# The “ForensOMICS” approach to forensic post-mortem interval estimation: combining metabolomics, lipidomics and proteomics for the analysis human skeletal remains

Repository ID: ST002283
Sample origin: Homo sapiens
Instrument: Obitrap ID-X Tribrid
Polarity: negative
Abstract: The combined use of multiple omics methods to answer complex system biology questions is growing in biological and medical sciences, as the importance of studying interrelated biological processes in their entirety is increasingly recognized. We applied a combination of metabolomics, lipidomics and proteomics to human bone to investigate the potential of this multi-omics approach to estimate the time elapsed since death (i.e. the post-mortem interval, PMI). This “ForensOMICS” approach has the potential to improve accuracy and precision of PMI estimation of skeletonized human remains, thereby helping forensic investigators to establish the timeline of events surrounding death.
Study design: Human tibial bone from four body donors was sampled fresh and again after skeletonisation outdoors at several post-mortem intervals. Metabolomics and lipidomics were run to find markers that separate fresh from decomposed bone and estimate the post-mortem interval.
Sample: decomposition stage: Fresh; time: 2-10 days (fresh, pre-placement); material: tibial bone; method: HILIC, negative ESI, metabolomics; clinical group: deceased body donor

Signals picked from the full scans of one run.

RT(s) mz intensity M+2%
349 841.616 8.4e4 20
349 780.566 3.8e4 -
349 779.565 3.7e4 -
351 789.586 1.0e5 -
351 777.586 7.4e4 -
351 897.625 3.5e4 -
352 765.577 9.4e4 -
352 790.589 6.2e4 -
353 651.482 4.7e4 -
354 1005.496 5.4e4 -
354 641.453 3.5e4 -
354 791.507 3.0e4 -
355 937.509 7.5e4 -
355 723.519 4.9e4 -
355 805.580 4.8e4 -
355 673.520 4.7e4 -
355 999.479 3.1e4 -
355 869.522 1.4e5 12
355 815.602 1.3e5 -
355 855.615 3.6e4 -
355 785.513 3.6e4 -
355 931.492 3.1e4 -
356 863.504 4.2e4 -
356 633.412 3.5e4 46
356 873.607 3.3e4 -
356 655.361 3.2e4 -
356 1067.466 2.9e4 -
356 660.431 5.0e4 -
357 757.417 4.2e4 -
357 795.594 3.8e4 -
357 683.507 3.3e4 -
358 745.548 1.5e5 -
358 655.513 5.9e4 -
358 668.472 6.3e4 -
358 831.597 3.6e4 -
359 729.529 8.3e4 -
359 639.482 3.6e4 -
360 694.488 1.5e5 -
360 677.497 1.5e5 -
360 747.562 7.6e4 -
360 1013.702 4.6e4 -
360 719.507 3.5e4 -
360 667.469 8.9e4 -
360 791.474 5.6e4 -
360 971.686 3.5e4 -
361 1039.723 3.2e4 61
361 614.498 3.0e4 -
362 807.595 5.1e4 -
362 644.849 4.1e4 -
362 748.566 3.5e4 -
362 857.613 3.5e4 -
362 1015.708 3.0e4 -
362 1019.698 7.1e4 -
362 718.537 3.3e4 -
362 881.631 3.1e4 -
363 997.712 1.3e5 -
363 681.528 9.2e4 -
363 759.564 1.1e5 -
363 982.723 9.1e4 -
363 804.605 6.6e4 -
363 611.466 6.2e4 -
365 900.536 3.5e4 -
366 751.571 3.5e4 -
366 841.617 1.5e5 12
366 588.474 1.0e5 34
366 833.612 8.5e4 -
366 615.494 8.5e4 -
366 861.547 4.4e4 -
366 994.683 3.5e4 -
367 899.533 6.3e4 -
367 967.520 3.8e4 -
367 1136.652 4.8e4 39
367 712.480 4.6e4 -
368 922.609 5.3e4 -
368 830.619 4.7e4 -
368 616.497 3.7e4 -
368 779.601 1.1e5 -
368 1011.687 3.5e4 -
368 823.625 3.4e4 -
368 377.243 3.0e4 -
369 1066.208 5.5e4 63
369 1065.209 4.4e4 -
369 661.480 4.2e4 -
370 941.202 1.4e5 95
370 1019.217 4.4e4 88
370 923.611 3.9e4 -
370 744.553 4.3e4 -
370 676.391 4.2e4 -
370 1075.723 3.3e4 -
371 777.586 8.7e4 -
371 688.498 6.1e4 -
371 723.539 4.2e4 -
371 966.730 3.7e4 -
372 699.530 5.4e4 -
372 508.874 6.4e4 -
372 510.880 5.0e4 -
372 596.488 3.2e4 -
372 774.375 3.0e4 -
373 576.861 5.6e4 -
373 572.850 3.9e4 -
373 811.499 3.1e4 -
374 514.891 1.3e5 -
374 540.462 1.2e5 -
374 995.697 1.1e5 -
374 368.888 4.3e4 -
374 718.537 3.8e4 -
374 720.408 3.5e4 -
374 484.329 3.0e4 -
374 714.514 8.4e4 -
374 560.347 7.5e4 -
374 557.451 7.0e4 -
374 517.298 6.1e4 -
374 839.622 3.8e4 -
374 689.496 3.8e4 -
375 687.495 9.0e4 -
375 456.251 3.1e4 -
375 650.866 6.5e4 -
375 530.433 6.4e4 33
375 703.513 3.6e4 -
375 654.439 3.2e4 -
376 482.331 6.6e4 -
377 807.629 9.5e4 -
377 726.385 7.4e4 -
377 665.498 6.4e4 -
377 684.338 5.4e4 -
377 436.875 4.0e4 -
377 370.242 3.3e4 -
377 570.472 4.5e4 -
377 650.367 4.4e4 -
377 718.853 4.0e4 -
377 1012.691 3.0e4 -
378 991.741 1.1e5 -
378 655.513 8.3e4 -
378 483.326 7.8e4 -
378 996.700 7.7e4 -
378 649.371 4.7e4 -
378 947.678 3.5e4 -
378 705.528 3.1e4 -
378 712.836 3.0e4 -
378 1021.714 1.5e5 -
378 606.322 4.3e4 -
378 875.621 3.9e4 -
378 808.634 3.4e4 -
378 907.648 3.3e4 -
378 820.572 3.2e4 -
379 786.526 5.7e4 -
380 696.568 1.1e5 38
380 735.563 7.6e4 -
380 723.588 7.3e4 -
380 692.515 4.1e4 -
381 831.631 3.5e4 -
381 582.878 1.0e5 -
381 440.887 5.9e4 -
381 372.900 3.7e4 -
381 787.530 2.9e4 -
382 803.601 1.3e5 -
382 973.693 4.7e4 -
382 1102.249 4.3e4 49
382 861.642 3.2e4 -
382 1101.247 2.9e4 -
382 861.604 3.6e4 -
383 1042.586 4.9e4 -
384 896.584 5.3e4 49
384 586.459 4.0e4 -
384 781.579 4.0e4 -
384 1177.245 3.0e4 -
384 596.487 1.1e5 -
384 1179.243 3.8e4 -
385 1081.482 6.5e4 -
385 566.477 5.1e4 -
385 731.544 4.3e4 -
385 750.527 3.7e4 -
385 860.602 3.6e4 -
385 1088.503 3.5e4 -
385 1149.468 3.2e4 -
385 829.616 1.3e5 -
385 849.606 8.0e4 -
385 1020.515 6.2e4 -
385 1009.482 3.5e4 -
385 957.479 3.2e4 -
386 1013.494 1.1e5 -
386 618.351 5.7e4 -
386 953.531 4.9e4 -
386 947.514 3.9e4 -
386 625.259 3.5e4 -
386 968.511 3.2e4 -
387 874.512 5.7e4 -
387 661.400 5.5e4 -
387 536.197 5.0e4 -
387 693.530 4.1e4 -
387 807.428 3.0e4 -
387 740.537 1.3e5 -
387 787.574 5.0e4 -
387 704.581 4.8e4 -
387 690.391 3.7e4 -
387 824.594 3.1e4 -
388 691.512 1.1e5 -
388 1003.704 1.0e5 -
388 742.806 8.2e4 -
388 754.392 7.9e4 -
